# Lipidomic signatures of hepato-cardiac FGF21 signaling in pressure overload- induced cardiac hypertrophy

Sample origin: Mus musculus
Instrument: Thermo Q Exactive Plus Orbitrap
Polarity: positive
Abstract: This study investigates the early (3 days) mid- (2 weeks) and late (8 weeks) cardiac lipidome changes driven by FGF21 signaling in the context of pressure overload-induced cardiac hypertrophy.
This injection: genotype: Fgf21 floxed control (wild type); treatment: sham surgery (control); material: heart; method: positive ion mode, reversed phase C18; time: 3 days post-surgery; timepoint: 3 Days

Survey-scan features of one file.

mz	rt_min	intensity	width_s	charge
904.5907	5.15	1.7e5	5	1
728.5219	5.15	1.3e5	9	1
918.6054	5.15	9.2e4	7	-
960.6520	5.15	7.4e4	4	-
736.4912	5.16	1.8e6	6	1
758.4729	5.16	1.3e5	6	1
903.4950	5.16	8.2e4	4	-
796.5494	5.16	7.1e4	9	-
1106.7814	5.17	1.6e5	7	1
886.5708	5.17	8.2e4	7	1
422.2743	5.19	7.6e4	50	-
553.8939	5.21	5.8e5	14	2
872.5781	5.21	3.3e5	6	1
907.5281	5.21	1.5e5	4	1
513.8428	5.21	1.2e5	233	-
776.5213	5.21	1.1e5	4	-
430.9866	5.22	3.0e5	9	3
844.5464	5.22	7.3e4	4	-
818.5702	5.23	7.8e5	7	1
704.5224	5.23	5.2e5	15	1
890.6261	5.23	3.3e5	3	-
812.5427	5.23	2.9e5	7	1
623.5025	5.23	2.8e5	11	-
739.5466	5.23	1.3e5	13	-
765.5608	5.23	1.0e5	5	-
760.5861	5.23	8.3e4	9	-
645.4754	5.25	1.1e6	7	2
846.5956	5.25	4.5e5	5	-
852.5288	5.25	3.7e5	4	-
769.5552	5.25	2.9e5	7	-
1289.9430	5.25	2.3e5	6	-
738.5072	5.27	1.2e6	6	1
768.5512	5.27	6.7e5	8	1
430.6521	5.27	6.6e5	7	-
169.0858	5.27	1.4e5	147	-
207.7653	5.29	1.5e6	6	-
902.5733	5.29	1.3e6	9	1
885.5459	5.29	7.0e5	8	1
207.7628	5.29	6.6e5	5	-
788.5563	5.29	3.7e5	9	-
902.5526	5.29	3.5e5	6	-
850.5917	5.29	2.7e5	10	-
808.5127	5.29	2.4e5	6	-
828.5572	5.29	2.3e5	9	-
764.5560	5.29	2.3e5	12	-
207.5143	5.29	1.6e5	8	-
208.0152	5.29	1.1e5	7	-
808.5850	5.32	1.1e6	9	1
495.8881	5.32	9.4e5	8	2
836.5328	5.32	5.8e5	6	-
829.7812	5.32	5.1e5	7	-
830.8304	5.32	3.7e5	9	-
849.5357	5.32	3.3e5	9	-
1273.8061	5.32	3.1e5	12	2
835.5279	5.33	5.6e5	8	-
554.8971	5.33	1.4e5	14	-
226.1195	5.33	1.3e5	6	-
837.6133	5.35	8.8e5	6	-
419.3122	5.35	7.9e5	6	2
686.1832	5.35	1.3e5	9	-
742.5371	5.36	3.3e5	18	-
859.0242	5.36	2.3e5	5	-
162.1274	5.38	8.4e4	15	-
302.1954	5.38	8.2e4	53	-
809.5895	5.39	2.3e5	7	-
526.4306	5.39	1.3e5	53	-
1273.3068	5.39	9.9e4	5	-
172.1521	5.39	7.9e4	51	-
762.5420	5.40	1.2e6	9	1
850.0392	5.40	2.1e5	5	-
1267.3313	5.40	1.4e5	7	2
853.0475	5.40	1.4e5	7	-
549.4866	5.40	1.2e5	8	-
542.5650	5.40	1.1e5	33	-
167.1539	5.41	1.4e6	53	-
933.4935	5.41	1.9e5	10	-
868.5044	5.41	7.6e4	9	-
381.3505	5.41	7.1e4	4	-
868.5217	5.43	5.2e5	12	1
888.5991	5.43	3.4e5	19	1
874.6063	5.43	3.1e5	13	-
859.5259	5.43	2.0e5	6	-
195.1222	5.43	1.6e5	8	-
932.4948	5.43	1.3e5	7	-
515.5373	5.43	1.1e5	21	-
826.5375	5.45	2.9e5	8	1
752.5183	5.45	2.7e5	9	1
862.6021	5.45	1.6e5	7	1
440.3579	5.45	1.5e5	207	-
784.4867	5.45	1.5e5	9	-
838.5342	5.46	1.1e6	7	1
164.1431	5.46	4.3e5	33	-
937.5265	5.46	1.4e5	8	1
788.5894	5.46	1.3e5	7	1
920.5379	5.46	1.2e5	9	1
196.1325	5.46	9.5e4	18	-
358.2579	5.46	8.0e4	14	-
842.5075	5.46	7.4e4	3	-
1034.7963	5.47	7.1e5	8	1
861.5458	5.47	3.4e5	7	1
345.6031	5.47	3.3e5	7	3
210.1960	5.47	1.8e5	53	-
875.6073	5.47	1.4e5	21	-
182.1649	5.47	8.8e4	15	-
512.4150	5.47	8.4e4	49	-
601.5184	5.49	1.6e6	7	1
169.1696	5.49	1.4e6	57	-
878.5731	5.49	7.5e5	7	1
790.5749	5.49	2.2e5	9	-
711.5410	5.49	2.2e5	7	1
883.5307	5.49	1.7e5	6	1
963.6800	5.49	1.4e5	9	1
388.2531	5.49	1.4e5	51	-
214.2273	5.49	1.3e5	52	-
878.5518	5.49	1.2e5	5	-
820.5284	5.49	9.7e4	7	1
1035.7729	5.49	8.0e4	6	-
344.2421	5.49	7.5e4	14	-
637.5183	5.50	1.1e5	6	-
791.5425	5.50	9.2e4	8	-
162.0757	5.52	2.2e5	53	-
158.1536	5.52	1.4e5	54	-
721.5854	5.54	6.1e5	10	1
820.5853	5.54	5.1e5	9	-
881.6024	5.54	4.7e5	6	-
844.5064	5.54	2.4e5	8	1
909.6087	5.54	1.4e5	9	1
841.5903	5.54	1.2e5	13	-
712.4903	5.54	7.2e4	4	-
814.5355	5.55	1.4e6	6	1
909.6314	5.55	8.5e5	8	1
850.6054	5.55	6.9e5	7	1
822.5272	5.55	6.0e5	13	1
923.6471	5.55	5.6e5	8	1
764.5397	5.55	2.0e5	4	1
778.5547	5.55	1.3e5	4	1
740.5587	5.55	1.1e5	16	1
364.2320	5.55	8.7e4	16	-
842.5620	5.55	8.4e4	23	-
274.1641	5.55	7.9e4	50	-
736.5860	5.55	7.6e4	7	-
839.5528	5.57	1.6e6	11	1
623.5029	5.57	1.3e6	11	1
867.5844	5.57	7.0e5	7	1
599.5030	5.57	1.8e5	11	-
895.6168	5.57	1.2e5	7	-
283.1743	5.57	1.2e5	18	-
152.0703	5.57	1.1e5	21	-
867.5656	5.57	1.1e5	7	1
1249.7375	5.57	1.1e5	4	1
677.4332	5.57	1.0e5	7	-
816.5539	5.58	7.5e5	7	1
848.5777	5.58	2.5e5	10	1
222.1120	5.58	1.3e5	52	-
582.4724	5.58	1.1e5	6	-
385.3455	5.58	1.0e5	4	-
184.9852	5.58	7.9e4	54	-
369.4275	5.58	7.5e4	49	-
835.6020	5.60	4.7e5	11	1
840.5859	5.60	2.3e5	13	-
169.0856	5.60	1.1e5	53	-
845.4381	5.60	1.0e5	12	1
1227.7560	5.60	9.2e4	6	1
838.5926	5.60	8.3e4	4	-
906.5991	5.61	8.5e5	8	1
815.6081	5.61	1.5e5	18	-
906.5760	5.61	1.4e5	8	1
445.3666	5.61	9.0e4	13	-
227.1272	5.61	8.7e4	26	-
810.5022	5.63	1.6e6	13	1
882.6008	5.63	1.2e6	8	1
791.5131	5.63	9.7e5	3	-
880.5621	5.63	3.3e5	6	1
163.0750	5.63	2.0e5	54	-
896.6146	5.63	1.6e5	9	1
647.4871	5.63	1.5e5	7	-
734.5698	5.63	1.2e5	11	1
305.3023	5.63	1.2e5	55	-
282.2784	5.63	9.2e4	38	-
800.5899	5.63	7.3e4	10	-
766.5382	5.65	5.4e5	6	1
692.5219	5.65	5.2e5	7	1
647.4687	5.65	4.5e5	7	1
902.5730	5.65	4.2e5	7	1
776.5593	5.65	2.7e5	14	1
758.5130	5.65	1.8e5	7	1
195.1223	5.65	1.7e5	9	-
826.4753	5.65	1.6e5	8	1
765.5242	5.65	1.3e5	7	-
392.2865	5.65	1.2e5	7	-
824.5328	5.65	1.0e5	13	-
903.6558	5.65	9.6e4	9	-
876.6085	5.65	9.5e4	6	-
787.7945	5.65	7.9e4	4	-
866.6047	5.65	7.8e4	8	-
239.1272	5.65	7.2e4	45	-
875.6257	5.67	1.1e6	7	1
625.5185	5.67	7.0e5	6	1
889.6412	5.67	6.8e5	7	-
798.5644	5.67	2.4e5	6	1
